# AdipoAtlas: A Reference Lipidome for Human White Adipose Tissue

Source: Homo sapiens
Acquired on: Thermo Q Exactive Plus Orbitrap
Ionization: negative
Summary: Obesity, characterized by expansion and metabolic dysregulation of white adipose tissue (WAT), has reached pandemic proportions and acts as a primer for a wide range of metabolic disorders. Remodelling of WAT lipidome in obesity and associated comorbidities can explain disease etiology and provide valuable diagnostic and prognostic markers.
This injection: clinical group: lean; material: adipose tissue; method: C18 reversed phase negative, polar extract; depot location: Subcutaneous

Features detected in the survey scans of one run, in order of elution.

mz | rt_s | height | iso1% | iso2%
566.834 | 763 | 3.7e4 | - | -
230.900 | 763 | 3.5e4 | - | -
298.887 | 763 | 5.0e4 | - | -
119.947 | 764 | 8.8e4 | - | -
372.901 | 765 | 1.4e5 | - | -
228.902 | 765 | 5.5e4 | - | -
409.311 | 768 | 7.5e4 | 28 | -
593.405 | 772 | 7.6e4 | - | -
896.468 | 772 | 3.8e4 | - | -
609.520 | 773 | 5.0e4 | - | -
918.540 | 775 | 5.9e5 | 45 | 15
895.465 | 775 | 8.0e4 | - | -
511.237 | 775 | 7.1e4 | 30 | -
631.479 | 775 | 6.8e4 | 43 | -
908.511 | 775 | 6.4e4 | 46 | 32
964.529 | 775 | 3.7e4 | 50 | -
821.460 | 775 | 3.5e4 | - | -
759.490 | 775 | 3.5e5 | 40 | 8
840.524 | 775 | 2.9e5 | 45 | 33
804.546 | 775 | 2.3e5 | 40 | 13
827.477 | 775 | 1.7e5 | 48 | 12
986.528 | 775 | 1.6e5 | 54 | 19
1054.515 | 775 | 6.3e4 | 56 | -
867.543 | 775 | 6.0e4 | 36 | -
963.452 | 775 | 4.8e4 | - | -
749.461 | 775 | 4.3e4 | - | -
681.474 | 775 | 4.1e4 | 50 | -
889.448 | 775 | 3.5e4 | - | -
1002.492 | 776 | 3.4e4 | - | -
206.972 | 778 | 4.4e5 | - | -
173.926 | 779 | 5.0e4 | - | -
717.518 | 787 | 3.8e4 | - | -
226.963 | 788 | 7.0e4 | - | -
170.833 | 790 | 4.2e4 | - | -
216.937 | 791 | 6.7e4 | - | -
430.859 | 791 | 3.7e4 | - | -
239.059 | 792 | 3.7e4 | - | -
803.480 | 798 | 1.2e5 | 34 | -
740.393 | 798 | 5.2e4 | - | -
750.422 | 798 | 4.5e4 | - | -
748.454 | 798 | 3.9e4 | 45 | -
688.531 | 798 | 3.6e4 | - | -
642.493 | 798 | 1.7e5 | 40 | -
758.493 | 798 | 1.1e5 | - | -
825.478 | 799 | 1.2e5 | 25 | -
707.496 | 799 | 4.0e4 | - | -
747.462 | 799 | 5.3e4 | - | -
742.390 | 799 | 3.4e4 | - | -
216.936 | 800 | 4.2e4 | - | -
757.490 | 801 | 5.6e5 | - | -
705.490 | 801 | 4.0e5 | 44 | -
824.475 | 801 | 2.7e5 | - | -
802.477 | 801 | 2.1e5 | - | -
746.458 | 801 | 1.3e5 | - | -
814.446 | 801 | 4.9e4 | - | -
216.937 | 806 | 5.4e4 | - | -
121.944 | 809 | 3.6e4 | - | -
296.890 | 810 | 8.7e4 | - | -
452.862 | 810 | 8.4e4 | - | -
572.851 | 811 | 1.1e5 | - | -
444.890 | 811 | 7.3e4 | - | -
560.885 | 811 | 6.7e4 | - | -
172.958 | 811 | 5.8e4 | - | -
358.860 | 811 | 3.5e4 | - | -
216.937 | 811 | 6.2e4 | - | -
310.931 | 813 | 8.6e5 | - | -
512.877 | 813 | 5.7e4 | - | -
634.890 | 814 | 4.2e4 | - | -
714.843 | 814 | 3.6e4 | - | -
370.886 | 815 | 8.1e4 | - | -
447.909 | 815 | 6.3e4 | - | -
537.900 | 815 | 4.0e4 | - | -
520.849 | 816 | 7.2e4 | - | -
119.947 | 816 | 9.3e4 | - | -
102.957 | 819 | 4.3e5 | - | -
232.763 | 820 | 1.6e5 | - | -
175.968 | 820 | 3.5e4 | - | -
240.928 | 822 | 1.3e5 | - | -
148.949 | 822 | 7.0e4 | - | -
312.875 | 822 | 5.4e4 | - | -
310.931 | 822 | 8.7e5 | - | -
385.938 | 822 | 7.0e4 | - | -
239.949 | 822 | 3.8e4 | - | -
230.766 | 823 | 1.4e5 | - | -
216.937 | 823 | 7.1e4 | 17 | 47
724.812 | 823 | 3.5e4 | - | -
598.854 | 824 | 7.5e4 | - | -
243.953 | 824 | 3.5e4 | - | -
265.950 | 824 | 7.1e4 | - | -
436.876 | 825 | 1.6e5 | - | -
228.902 | 825 | 5.6e4 | - | -
526.866 | 825 | 7.2e4 | - | -
515.896 | 825 | 6.3e4 | - | -
170.833 | 825 | 5.3e4 | - | -
234.761 | 826 | 1.1e5 | - | -
424.911 | 826 | 8.2e4 | - | -
396.890 | 826 | 5.6e4 | - | -
327.921 | 827 | 4.9e4 | - | -
394.891 | 827 | 8.8e4 | - | -
380.863 | 827 | 4.6e4 | - | -
374.906 | 828 | 2.4e5 | - | -
160.976 | 828 | 1.1e5 | - | -
167.836 | 828 | 4.3e4 | - | -
243.946 | 828 | 7.6e4 | - | -
376.903 | 829 | 8.2e4 | - | -
129.975 | 830 | 3.3e5 | - | -
216.937 | 830 | 6.9e4 | - | -
708.826 | 830 | 5.1e4 | - | -
292.986 | 830 | 3.5e4 | - | -
378.918 | 831 | 1.1e6 | 8 | -
514.893 | 831 | 5.4e5 | - | -
492.898 | 831 | 8.5e4 | - | -
621.437 | 831 | 4.4e4 | 44 | -
574.848 | 831 | 3.9e4 | - | -
104.954 | 832 | 1.6e5 | - | -
308.916 | 832 | 1.4e5 | - | -
197.963 | 832 | 8.0e4 | - | -
302.899 | 832 | 6.1e4 | - | -
498.847 | 832 | 4.4e4 | - | -
354.909 | 832 | 3.9e4 | - | -
362.941 | 833 | 4.5e5 | - | -
440.888 | 833 | 2.4e5 | - | -
442.893 | 833 | 2.0e5 | - | -
462.879 | 833 | 8.0e4 | - | -
588.836 | 833 | 5.9e4 | - | -
420.899 | 833 | 3.4e4 | - | -
504.864 | 833 | 1.5e5 | 10 | -
332.922 | 833 | 9.0e4 | - | -
216.937 | 833 | 6.9e4 | - | -
402.884 | 833 | 6.2e4 | - | -
236.759 | 833 | 4.4e4 | - | -
578.868 | 834 | 1.2e5 | - | -
566.834 | 834 | 4.1e4 | - | -
230.899 | 834 | 3.9e4 | - | -
500.852 | 835 | 4.1e4 | - | -
510.881 | 836 | 1.6e5 | 10 | -
634.821 | 836 | 3.7e4 | - | -
170.944 | 836 | 9.1e4 | - | -
352.912 | 837 | 8.4e4 | - | -
364.877 | 837 | 4.4e4 | - | -
530.867 | 838 | 8.3e4 | - | -
432.864 | 838 | 4.3e4 | - | -
238.931 | 839 | 3.7e5 | - | -
310.931 | 839 | 9.0e5 | - | -
451.291 | 840 | 1.3e5 | - | -
531.883 | 840 | 4.0e4 | - | -
609.169 | 840 | 3.8e4 | - | -
264.934 | 841 | 5.4e4 | - | -
506.861 | 843 | 5.4e4 | - | -
594.853 | 844 | 5.0e4 | - | -
311.934 | 845 | 6.1e4 | - | -
323.909 | 845 | 3.5e4 | - | -
333.938 | 846 | 1.1e5 | - | -
284.924 | 846 | 5.6e4 | - | -
382.911 | 846 | 3.7e4 | - | -
298.887 | 847 | 5.9e4 | - | -
401.925 | 847 | 7.1e4 | - | -
469.912 | 850 | 5.5e4 | - | -
356.887 | 851 | 4.7e4 | - | -
395.908 | 852 | 5.9e4 | - | -
526.855 | 852 | 3.4e4 | - | -
368.889 | 853 | 2.4e5 | - | -
216.937 | 853 | 6.1e4 | - | -
438.874 | 853 | 5.8e4 | - | -
448.850 | 853 | 3.5e4 | - | -
306.919 | 853 | 4.4e5 | 6 | -
172.941 | 854 | 3.5e4 | - | -
176.923 | 854 | 3.7e4 | - | -
169.833 | 855 | 4.1e4 | - | -
536.884 | 860 | 9.3e4 | - | -
604.871 | 861 | 7.2e4 | - | -
615.335 | 861 | 4.0e4 | - | -
640.838 | 862 | 7.8e4 | - | -
656.824 | 862 | 5.4e4 | - | -
718.855 | 864 | 1.2e5 | 16 | -
545.444 | 864 | 4.5e4 | - | -
136.862 | 864 | 2.3e5 | - | -
458.879 | 864 | 8.7e4 | - | -
551.447 | 865 | 5.1e4 | - | -
780.825 | 865 | 4.9e4 | - | -
651.871 | 865 | 3.7e4 | - | -
625.364 | 865 | 3.6e4 | - | -
480.441 | 865 | 2.0e5 | 31 | -
641.427 | 865 | 5.7e4 | - | -
216.937 | 865 | 5.5e4 | - | -
854.829 | 865 | 4.3e4 | - | -
776.813 | 865 | 3.5e4 | - | -
594.435 | 866 | 1.1e5 | 39 | -
662.841 | 866 | 3.6e4 | - | -
543.437 | 867 | 7.2e5 | 33 | -
430.928 | 867 | 1.3e5 | - | -
640.424 | 867 | 1.1e5 | - | -
666.841 | 867 | 5.4e4 | - | -
628.873 | 867 | 4.8e4 | - | -
588.897 | 867 | 2.8e5 | - | -
400.909 | 867 | 9.0e4 | - | -
384.935 | 868 | 8.3e5 | - | -
582.880 | 868 | 3.8e5 | 12 | -
650.868 | 868 | 2.0e5 | - | -
322.904 | 868 | 2.0e5 | - | -
552.443 | 868 | 1.5e5 | 40 | -
566.902 | 868 | 7.5e4 | 24 | -
646.856 | 868 | 7.0e4 | - | -
596.411 | 868 | 6.5e4 | - | -
526.426 | 868 | 5.5e4 | - | -
134.866 | 868 | 6.7e5 | - | -
576.863 | 868 | 1.8e5 | 15 | -
656.884 | 868 | 1.4e5 | - | -
390.891 | 868 | 1.4e5 | - | -
644.851 | 868 | 1.2e5 | - | -
498.915 | 868 | 9.0e4 | - | -
786.842 | 868 | 7.5e4 | - | -
724.872 | 868 | 7.2e4 | - | -
672.858 | 868 | 3.8e4 | - | -
310.931 | 869 | 8.9e5 | - | -
452.922 | 869 | 6.5e5 | 10 | -
520.910 | 869 | 4.2e5 | 12 | -
468.896 | 869 | 1.1e5 | - | -
712.838 | 869 | 7.1e4 | - | -
356.924 | 869 | 6.3e4 | - | -
580.865 | 869 | 4.1e4 | - | -
589.901 | 869 | 4.0e4 | - | -
792.859 | 869 | 3.9e4 | - | -
446.905 | 869 | 6.4e5 | - | -
239.059 | 869 | 4.7e4 | - | -
1207.765 | 873 | 4.3e4 | - | -
552.463 | 875 | 5.5e4 | 37 | -
1208.769 | 875 | 4.2e4 | - | -
845.480 | 877 | 3.7e4 | - | -
505.372 | 877 | 3.4e4 | - | -
787.521 | 878 | 3.1e5 | - | -
855.508 | 878 | 1.6e5 | - | -
160.976 | 878 | 1.1e5 | - | -
693.471 | 878 | 6.0e4 | - | -
924.499 | 878 | 4.8e4 | - | -
777.492 | 878 | 3.6e4 | - | -
216.937 | 878 | 5.8e4 | - | -
160.976 | 879 | 1.1e5 | - | -
923.496 | 879 | 9.2e4 | - | -
856.512 | 880 | 8.2e4 | - | -
788.525 | 881 | 1.4e5 | 31 | -
917.479 | 881 | 4.3e4 | - | -
709.505 | 881 | 4.1e4 | 47 | 33
991.483 | 881 | 5.4e4 | - | -
659.510 | 882 | 4.3e4 | - | -
310.931 | 884 | 6.9e5 | - | -
316.947 | 888 | 1.1e6 | - | -
881.524 | 890 | 1.5e5 | 48 | -
722.497 | 890 | 6.2e4 | 37 | -
950.515 | 890 | 4.5e4 | - | -
1151.704 | 890 | 4.2e4 | - | -
685.525 | 890 | 3.7e4 | - | -
747.556 | 891 | 1.6e5 | - | -
653.514 | 892 | 1.3e5 | 50 | 14
815.543 | 893 | 3.8e4 | - | -
735.521 | 893 | 3.6e4 | - | -
813.537 | 894 | 2.7e5 | - | -
795.517 | 895 | 5.7e4 | - | -
1017.498 | 895 | 4.1e4 | - | -
949.511 | 895 | 7.4e4 | - | -
316.947 | 896 | 1.1e6 | - | -
814.540 | 896 | 1.4e5 | - | -
310.931 | 897 | 7.1e5 | - | -
597.453 | 897 | 7.7e4 | - | -
547.459 | 897 | 5.1e4 | - | -
528.441 | 897 | 8.6e4 | - | -
528.442 | 899 | 1.0e5 | 30 | -
528.446 | 899 | 8.9e4 | 33 | -
598.426 | 899 | 5.9e4 | - | -
483.460 | 900 | 7.8e4 | - | -
545.453 | 901 | 8.3e5 | 33 | -
310.931 | 901 | 6.8e5 | - | -
596.450 | 901 | 2.2e5 | - | -
642.440 | 901 | 1.8e5 | 41 | -
555.462 | 901 | 1.3e5 | 22 | -
553.463 | 901 | 8.9e4 | - | -
482.456 | 902 | 2.1e5 | - | -
132.118 | 902 | 4.0e4 | - | -
748.512 | 902 | 1.4e5 | 57 | -
798.528 | 902 | 6.2e4 | 49 | -
554.459 | 903 | 3.3e5 | - | -
528.484 | 903 | 1.0e5 | - | -
627.379 | 903 | 3.8e4 | - | -
216.937 | 904 | 4.6e4 | - | -
216.937 | 907 | 5.5e4 | - | -
572.489 | 908 | 6.3e4 | - | -
874.559 | 908 | 4.3e4 | 59 | -
857.517 | 909 | 1.4e5 | 46 | -
100.904 | 909 | 1.6e5 | - | -
771.517 | 909 | 1.5e5 | 54 | -
883.533 | 912 | 1.5e5 | 51 | -
577.332 | 912 | 5.0e4 | 28 | -
160.976 | 913 | 1.1e5 | - | -
318.952 | 913 | 4.1e4 | - | -
419.353 | 915 | 1.0e5 | 32 | -
136.863 | 916 | 8.4e5 | - | -
234.761 | 917 | 5.1e4 | - | -
146.966 | 917 | 9.6e4 | - | -
216.937 | 917 | 6.1e4 | - | -
310.931 | 918 | 8.0e5 | - | -
774.528 | 918 | 3.1e5 | 40 | 13
721.550 | 918 | 8.2e4 | 37 | -
364.938 | 918 | 7.4e4 | - | -
842.515 | 918 | 5.9e4 | 56 | -
634.890 | 918 | 4.2e4 | - | -
263.877 | 922 | 6.0e4 | - | -
216.937 | 922 | 5.5e4 | - | -
859.533 | 922 | 3.8e4 | - | -
598.505 | 926 | 3.7e4 | 42 | -
132.869 | 927 | 4.3e4 | - | -
707.486 | 927 | 6.7e4 | 37 | -
918.547 | 929 | 3.9e4 | 54 | -
673.525 | 929 | 3.4e4 | 45 | -
800.544 | 930 | 3.2e5 | - | -
850.559 | 930 | 2.1e5 | 56 | -
801.536 | 930 | 1.6e5 | 56 | 15
869.523 | 930 | 1.0e5 | 50 | -
937.510 | 930 | 5.3e4 | 52 | -
1005.498 | 931 | 4.1e4 | - | -
216.937 | 933 | 4.2e4 | - | -
762.507 | 933 | 4.0e4 | - | -
160.976 | 934 | 1.0e5 | - | -
1173.759 | 935 | 1.6e5 | 79 | -
216.937 | 936 | 5.2e4 | - | -
160.976 | 938 | 1.1e5 | - | -
828.563 | 938 | 5.7e4 | - | -
538.483 | 939 | 8.0e4 | 43 | -
316.947 | 940 | 1.1e6 | - | -
824.544 | 940 | 4.8e5 | 47 | -
892.531 | 940 | 8.5e4 | - | -
736.513 | 940 | 4.3e4 | - | -
169.833 | 940 | 3.5e4 | - | -
313.078 | 941 | 3.6e4 | - | -
780.518 | 941 | 5.2e4 | 51 | -
960.518 | 941 | 4.6e4 | 59 | -
135.010 | 942 | 4.8e4 | - | -
893.535 | 943 | 4.3e4 | - | -
1176.778 | 946 | 1.6e5 | - | -
762.528 | 946 | 8.7e4 | 49 | -
167.836 | 946 | 4.3e4 | - | -
806.533 | 946 | 3.9e4 | - | -
256.955 | 947 | 8.6e4 | - | -
1175.775 | 948 | 1.9e5 | - | -
763.560 | 949 | 7.8e4 | 53 | -
1177.782 | 949 | 7.7e4 | 33 | -
333.898 | 949 | 7.5e4 | - | -
216.937 | 949 | 4.9e4 | - | -
158.978 | 949 | 8.9e5 | - | -
826.560 | 949 | 2.3e5 | 48 | -
221.024 | 949 | 7.3e4 | - | -
206.972 | 950 | 4.1e5 | - | -
138.860 | 950 | 1.6e5 | - | -
112.987 | 950 | 3.5e4 | - | -
363.941 | 951 | 5.3e4 | - | -
205.014 | 951 | 9.8e4 | - | -
518.389 | 951 | 8.3e4 | - | -
591.348 | 951 | 6.7e4 | 41 | -
102.902 | 952 | 9.9e4 | - | -
104.021 | 952 | 4.5e4 | - | -
519.385 | 952 | 3.4e5 | 33 | -
812.544 | 952 | 6.3e4 | - | -
158.978 | 953 | 9.1e5 | - | -
801.548 | 953 | 1.4e5 | 23 | -
204.017 | 953 | 7.9e4 | - | -
808.550 | 953 | 5.9e4 | - | -
115.021 | 953 | 5.0e4 | - | -
625.448 | 953 | 4.5e4 | 50 | -
133.012 | 953 | 4.1e4 | - | -
365.342 | 953 | 3.7e4 | - | -
736.492 | 953 | 3.6e4 | 62 | -
575.263 | 953 | 3.4e4 | - | -
100.933 | 953 | 4.4e5 | - | -
116.921 | 953 | 9.8e4 | - | -
101.933 | 953 | 6.2e4 | - | -
204.124 | 953 | 6.2e4 | - | -
868.531 | 953 | 5.9e4 | 63 | -
296.950 | 953 | 5.5e4 | - | -
936.518 | 953 | 3.4e4 | - | -
105.017 | 954 | 9.3e4 | - | -
894.547 | 954 | 4.8e4 | 56 | -
295.953 | 954 | 4.6e4 | - | -
404.881 | 954 | 4.5e4 | - | -
334.897 | 954 | 3.9e4 | - | -
586.505 | 955 | 1.6e5 | 30 | -
1068.667 | 955 | 1.0e5 | 60 | 20
576.476 | 955 | 4.1e4 | - | -
813.548 | 955 | 3.4e4 | - | -
1012.495 | 958 | 5.3e4 | - | -
100.905 | 958 | 2.2e5 | - | -
1080.481 | 958 | 3.5e4 | - | -
115.920 | 962 | 6.5e5 | - | -
808.533 | 962 | 5.0e5 | 34 | 8
544.450 | 962 | 4.8e5 | 35 | 30
571.468 | 962 | 2.1e5 | 30 | 7
876.520 | 962 | 1.8e5 | - | -
165.979 | 962 | 1.2e5 | - | -
944.508 | 962 | 1.0e5 | - | -
622.466 | 962 | 6.1e4 | 40 | -
798.504 | 962 | 5.1e4 | 47 | -
210.884 | 962 | 3.8e4 | - | -
